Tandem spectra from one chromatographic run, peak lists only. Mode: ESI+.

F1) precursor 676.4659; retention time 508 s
below 10%	138.090; 149.062; 158.080; 163.075; 335.189; 338.108; 494.421; 496.405; 497.402; 513.431; 515.415
10-50%	366.138; 512.430; 514.409
above 50% of base peak	337.104; 365.135

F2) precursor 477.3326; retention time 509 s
below 10%	87.046; 89.060; 124.090; 133.100; 145.107; 146.064; 173.137; 210.093; 217.123; 233.146; 251.045; 255.172; 290.227; 363.172; 427.349; 473.367; 474.328
above 50% of base peak	477.334

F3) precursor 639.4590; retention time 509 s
below 10%	201.119; 291.212; 326.175; 413.369; 564.394
10-50%	117.092; 175.132; 234.181; 338.104; 345.097; 389.252; 395.365; 411.367; 449.318; 637.322; 637.424
above 50% of base peak	325.196; 337.104

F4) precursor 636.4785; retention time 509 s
10-50%	117.093; 157.121; 175.129; 176.136; 215.127; 233.175; 325.197; 338.102; 365.131; 395.369; 411.355; 503.359; 621.418; 633.430; 633.475; 634.465; 634.509
above 50% of base peak	337.102

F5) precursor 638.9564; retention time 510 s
below 10%	176.137; 389.244; 407.315; 425.306; 563.378; 621.414; 636.506
10-50%	117.091; 157.106; 175.128; 201.124; 233.174; 291.214; 338.106; 339.111; 505.333
above 50% of base peak	325.197; 337.102

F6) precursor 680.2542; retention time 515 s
below 10%	262.992; 338.106; 367.139; 449.194
10-50%	337.102; 366.136
above 50% of base peak	365.134

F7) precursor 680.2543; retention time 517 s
below 10%	338.109; 367.138; 613.412
10-50%	337.104; 366.139
above 50% of base peak	365.135

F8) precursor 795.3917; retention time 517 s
below 10%	189.162; 193.196; 259.073; 365.131; 478.326; 479.337; 480.268; 483.278; 493.370; 792.504; 793.481
10-50%	184.070; 338.107; 479.265; 482.283; 483.343
above 50% of base peak	337.101; 481.275

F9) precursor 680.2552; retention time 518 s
below 10%	338.107; 367.142
10-50%	337.103; 366.138
above 50% of base peak	365.135

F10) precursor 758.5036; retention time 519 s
below 10%	86.101; 143.110; 184.111; 227.128; 299.264; 337.110; 365.136; 367.143; 389.251; 392.151; 420.374; 446.229; 542.477
10-50%	185.078; 283.262; 445.229
above 50% of base peak	184.073; 758.499

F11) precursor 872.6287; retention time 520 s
below 10%	133.083; 219.128; 228.156; 305.208; 335.290; 353.312; 397.328; 442.375; 465.449; 586.785; 618.216; 801.488; 855.588; 868.525; 870.526
10-50%	310.280; 872.623
above 50% of base peak	309.280

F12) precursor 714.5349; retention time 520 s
below 10%	109.047; 247.204; 261.138; 335.207; 369.314; 402.219; 577.501; 667.356; 711.538
10-50%	119.090; 184.074; 284.266; 337.102; 339.288; 365.137; 575.502; 712.452
above 50% of base peak	283.261

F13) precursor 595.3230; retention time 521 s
below 10%	234.931; 280.997; 405.336; 505.246; 507.256; 593.336; 593.418
10-50%	135.115; 152.995; 155.072; 162.978; 199.000; 247.072; 319.053; 409.120; 449.192
above 50% of base peak	180.989; 262.993

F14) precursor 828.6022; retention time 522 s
below 10%	177.110; 184.071; 221.085; 221.136; 291.269; 311.283; 335.290; 353.301; 392.222; 425.340; 441.352; 487.268; 513.259; 515.326; 646.617
10-50%	310.280; 828.601
above 50% of base peak	309.278

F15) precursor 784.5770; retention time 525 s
below 10%	177.113; 185.077; 189.156; 223.092; 291.262; 292.211; 335.286; 438.288; 445.235; 473.321; 723.494; 767.548; 782.564
10-50%	310.280; 337.106; 784.575
above 50% of base peak	184.072; 309.275

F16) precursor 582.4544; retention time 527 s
below 10%	133.087; 139.067; 169.123; 179.104; 180.998; 184.066; 187.140; 216.988; 217.103; 253.124; 262.990; 265.137; 337.102; 365.142; 421.305; 580.400
10-50%	284.267
above 50% of base peak	283.263

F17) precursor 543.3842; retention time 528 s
below 10%	83.087; 177.058; 179.069; 195.074; 205.049; 207.061; 225.074; 241.073; 269.064; 307.120; 323.179; 325.120; 431.256; 541.403
10-50%	223.058; 251.054; 337.104
above 50% of base peak	543.384

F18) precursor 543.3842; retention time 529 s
below 10%	95.088; 171.119; 177.051; 189.165; 195.062; 197.130; 207.064; 218.129; 223.061; 233.196; 253.103; 269.066; 283.261; 315.241; 333.249
10-50%	251.055; 337.103
above 50% of base peak	543.386

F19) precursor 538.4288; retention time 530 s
below 10%	83.088; 104.992; 135.131; 145.064; 164.923; 169.123; 180.891; 183.111; 195.123; 205.130; 220.983; 255.185; 285.292; 338.106; 525.310
10-50%	284.265; 536.335
above 50% of base peak	283.260

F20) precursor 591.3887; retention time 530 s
below 10%	81.073; 95.051; 109.116; 132.089; 149.127; 159.038; 259.095; 263.228; 271.204; 337.105; 429.370; 551.370; 587.920; 588.431; 589.348
10-50%	412.367; 413.371
above 50% of base peak	411.360

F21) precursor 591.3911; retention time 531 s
below 10%	99.082; 119.086; 157.096; 197.139; 199.128; 207.211; 247.202; 337.127; 361.231; 407.215; 413.370; 528.312; 589.378; 589.414; 589.455
10-50%	283.259; 412.364
above 50% of base peak	411.361

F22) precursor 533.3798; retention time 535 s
below 10%	219.206; 245.138; 293.096; 321.241; 433.300
10-50%	109.098; 195.103; 219.058; 221.107; 275.082; 333.203; 335.216; 336.223; 464.340; 495.354; 531.327; 531.391
above 50% of base peak	533.382

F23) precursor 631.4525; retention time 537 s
below 10%	129.016; 145.088; 177.161; 263.232; 285.015; 289.181; 295.010; 297.218; 317.170; 322.240; 337.117; 351.220; 629.320
10-50%	319.224; 335.213; 337.237; 629.444
above 50% of base peak	631.450

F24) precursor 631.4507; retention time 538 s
below 10%	161.100; 189.104; 239.240; 255.152; 281.949; 308.191; 365.139; 475.336; 485.324; 496.324
10-50%	319.223; 320.225; 333.204; 335.220; 337.107; 628.441; 629.441
above 50% of base peak	631.451

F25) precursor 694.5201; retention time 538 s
10-50%	117.091; 215.161; 233.177; 291.218; 301.208; 309.281; 338.108; 365.134; 367.268; 389.250; 465.335; 550.501; 691.452; 692.430; 692.472; 694.523
above 50% of base peak	175.133; 337.104

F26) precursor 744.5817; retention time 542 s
below 10%	86.096; 89.062; 121.105; 163.108; 177.112; 185.079; 291.244; 308.286; 365.137; 380.360; 393.300; 588.407; 605.552; 742.451; 744.588
10-50%	133.084; 337.104
above 50% of base peak	184.073

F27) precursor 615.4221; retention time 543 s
below 10%	135.119; 167.172; 197.116; 201.161; 219.206; 275.107; 279.224; 317.178; 319.183; 335.175; 428.367; 429.355; 467.345; 551.402
10-50%	337.104; 427.355; 613.425
above 50% of base peak	615.422

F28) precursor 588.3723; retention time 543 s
below 10%	210.013; 227.017; 236.959; 238.082; 256.016; 337.094; 359.223; 585.422
10-50%	165.018; 190.998; 238.006; 311.074
above 50% of base peak	209.008; 237.002; 255.012

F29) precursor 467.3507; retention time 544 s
below 10%	161.115; 168.053; 211.134; 262.176; 432.314; 447.378; 449.355; 451.387; 464.335
10-50%	121.099; 149.090; 231.133; 239.196; 246.241; 311.244; 450.303; 465.336
above 50% of base peak	467.348

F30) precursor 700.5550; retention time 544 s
10-50%	117.090; 163.077; 177.114; 337.104; 351.078; 352.073; 367.065; 369.079; 390.255; 411.369; 415.315; 421.298; 425.145; 447.290; 683.516
above 50% of base peak	133.087; 184.073; 349.054

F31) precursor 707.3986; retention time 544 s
below 10%	149.126; 163.075; 210.115; 247.234; 338.103; 377.319; 564.532; 566.556; 575.275; 649.326; 704.440
10-50%	184.072; 337.102; 366.138; 705.387; 705.508; 707.402
above 50% of base peak	365.135

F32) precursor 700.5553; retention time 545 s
10-50%	117.093; 163.074; 177.111; 233.073; 245.140; 339.286; 351.061; 365.136; 367.062; 369.078; 425.138; 505.337; 697.530; 698.520; 698.962
above 50% of base peak	184.072; 337.100; 349.056

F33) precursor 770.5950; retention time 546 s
10-50%	121.062; 177.111; 185.076; 195.004; 199.134; 223.169; 227.164; 273.191; 287.225; 303.237; 337.106; 338.101; 365.131; 458.312; 571.399; 593.484; 767.535
above 50% of base peak	184.073

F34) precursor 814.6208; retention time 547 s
below 10%	115.081; 177.110; 185.073; 195.168; 227.165; 239.108; 366.132; 455.352; 502.346; 613.386; 812.503; 814.618
10-50%	89.061; 337.102; 365.134; 811.557; 812.601
above 50% of base peak	184.071

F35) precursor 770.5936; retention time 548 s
below 10%	183.140; 197.114; 217.104; 241.205; 245.150; 366.320; 707.861
10-50%	133.082; 199.134; 227.166; 231.161; 265.165; 337.101; 365.137; 365.337; 455.353; 457.326
above 50% of base peak	184.072

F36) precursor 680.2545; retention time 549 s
below 10%	199.129; 339.115; 367.147; 537.482
10-50%	338.106; 366.140
above 50% of base peak	337.104; 365.136

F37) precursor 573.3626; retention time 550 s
below 10%	99.042; 140.040; 142.938; 145.119; 199.144; 215.178; 231.089; 233.078; 313.081
10-50%	139.041; 183.027; 211.023; 239.017; 258.032; 261.112; 337.102; 365.134
above 50% of base peak	257.030

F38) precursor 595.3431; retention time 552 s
below 10%	125.099; 161.132; 183.036; 252.204; 261.128; 279.121; 279.233; 310.310; 337.103; 435.205; 465.212; 537.263; 540.280
10-50%	199.130; 539.278; 593.329; 593.395
above 50% of base peak	595.341

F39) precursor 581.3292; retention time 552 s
below 10%	113.061; 121.063; 125.032; 220.997; 239.106; 291.229; 320.308; 352.323; 365.131; 389.294; 405.186; 407.204; 507.256; 579.403
10-50%	245.153; 412.360; 479.259
above 50% of base peak	581.331

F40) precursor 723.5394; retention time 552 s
10-50%	117.091; 175.133; 179.105; 184.074; 186.122; 215.142; 233.174; 291.208; 327.198; 328.745; 337.101; 407.298; 543.445; 544.445; 563.375; 721.381; 721.480
above 50% of base peak	542.441

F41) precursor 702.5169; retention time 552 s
below 10%	138.089; 185.075; 351.065; 369.072; 373.227; 384.382
10-50%	140.069; 176.085; 184.073; 337.104; 339.283; 365.132; 522.445; 524.432; 541.467; 543.443
above 50% of base peak	540.459; 542.439

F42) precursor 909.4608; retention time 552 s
below 10%	112.119; 142.098; 221.218; 283.191; 335.226; 350.305; 421.311; 467.378; 583.684; 608.357; 630.576; 661.842
10-50%	337.096; 593.324; 596.343; 906.614; 907.636
above 50% of base peak	595.341

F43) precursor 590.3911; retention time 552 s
below 10%	165.021; 167.034; 183.028; 195.108; 199.133; 211.024; 227.017; 256.018; 258.031; 265.063; 283.077; 313.082
10-50%	190.997; 209.007; 237.004; 255.012; 537.261
above 50% of base peak	257.028

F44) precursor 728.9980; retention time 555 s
10-50%	117.091; 175.131; 233.170; 365.133; 389.250; 445.273; 447.285; 505.335; 561.356; 563.370; 679.454; 725.500; 726.019; 726.467; 726.501; 726.566; 727.477
above 50% of base peak	728.993

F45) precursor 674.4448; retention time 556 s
10-50%	149.059; 163.074; 277.074; 279.119; 306.068; 324.080; 333.132; 351.143; 365.136; 380.138; 435.201; 453.222; 671.444; 672.472
above 50% of base peak	305.064; 323.075; 337.103; 379.138

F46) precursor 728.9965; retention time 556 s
10-50%	117.093; 157.121; 175.131; 186.122; 215.144; 233.177; 291.215; 292.215; 371.243; 389.249; 447.285; 505.333; 563.375; 621.417; 725.519; 726.498; 727.493
above 50% of base peak	728.996

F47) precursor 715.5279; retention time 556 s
10-50%	117.089; 143.105; 157.127; 176.133; 233.174; 337.101; 365.137; 480.307; 576.516; 577.511; 578.520; 679.461; 712.549; 713.475; 713.561
above 50% of base peak	175.131; 556.457; 575.494

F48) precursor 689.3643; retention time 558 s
below 10%	95.091; 97.102; 233.078; 325.284; 347.108; 367.142; 423.170; 423.196; 633.285; 687.426
10-50%	197.009; 337.101; 480.263; 497.268; 549.489
above 50% of base peak	479.262; 687.497; 689.363

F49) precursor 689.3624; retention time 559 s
below 10%	184.072; 367.317
10-50%	97.110; 162.906; 169.013; 197.007; 215.019; 337.101; 423.199; 480.268; 497.273; 498.276; 549.484; 633.297; 687.427
above 50% of base peak	479.261; 687.494; 689.362

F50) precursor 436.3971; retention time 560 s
10-50%	123.115; 133.062; 145.101; 161.127; 171.105; 199.147; 215.143; 223.125; 241.159; 343.265; 394.300; 419.316
above 50% of base peak	187.148; 213.118; 228.114; 325.254; 339.301; 419.360

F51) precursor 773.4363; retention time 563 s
below 10%	184.075; 338.105; 461.330
10-50%	337.103; 460.325
above 50% of base peak	459.320

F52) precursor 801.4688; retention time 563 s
below 10%	184.068; 337.103; 477.328; 485.360; 798.558
10-50%	365.135; 366.138; 460.325; 799.591
above 50% of base peak	459.323

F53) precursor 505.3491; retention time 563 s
below 10%	109.099; 131.087; 132.973; 139.109; 163.050; 163.104; 184.882; 192.139; 206.192; 221.211; 235.162; 239.143; 371.386; 411.368; 503.335
10-50%	151.092; 199.134
above 50% of base peak	505.345

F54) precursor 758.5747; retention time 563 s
below 10%	244.212; 364.319; 396.345; 505.332; 722.541
10-50%	143.106; 243.210; 260.237; 300.288; 365.136; 445.229; 459.322; 460.335; 542.499; 560.504; 755.562; 756.567
above 50% of base peak	184.072

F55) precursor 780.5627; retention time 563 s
below 10%	173.132; 175.138; 197.158; 309.214; 338.111; 365.133; 377.794; 405.313; 421.344; 463.333; 744.530; 777.525
10-50%	117.090; 184.070; 337.104; 777.404; 778.574
above 50% of base peak	780.561

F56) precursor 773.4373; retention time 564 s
below 10%	184.074; 338.106; 461.330; 477.327
10-50%	337.104; 460.327
above 50% of base peak	459.322

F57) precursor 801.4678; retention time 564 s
below 10%	184.070; 337.109; 365.260; 370.320; 437.345; 461.335; 477.324; 487.336; 798.523
10-50%	366.138; 460.327; 799.595
above 50% of base peak	365.135; 459.322

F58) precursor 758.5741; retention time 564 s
below 10%	105.072; 576.499; 755.476
10-50%	117.091; 243.213; 260.233; 261.217; 364.322; 365.130; 445.228; 459.320; 460.334; 560.505; 561.502; 722.559; 755.562; 756.572
above 50% of base peak	184.073

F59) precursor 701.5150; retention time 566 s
below 10%	285.027; 331.041; 479.191
10-50%	184.072; 249.037; 311.292; 312.299; 337.132; 349.055; 349.180; 367.071; 377.121; 423.124; 493.450; 585.406; 699.523
above 50% of base peak	321.058; 701.515

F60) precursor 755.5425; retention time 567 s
10-50%	184.072; 186.121; 215.144; 244.165; 273.187; 291.215; 425.315; 559.479; 576.484; 737.496; 753.498
above 50% of base peak	117.089; 175.134; 233.171; 447.287; 560.500; 753.544; 755.546

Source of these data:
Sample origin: Homo sapiens
Instrument: maXis
Study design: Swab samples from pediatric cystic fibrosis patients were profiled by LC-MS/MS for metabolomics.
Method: maXis LC-MS/MS
Clinical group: pediatric cystic fibrosis
Dataset: Pediatric CF samples
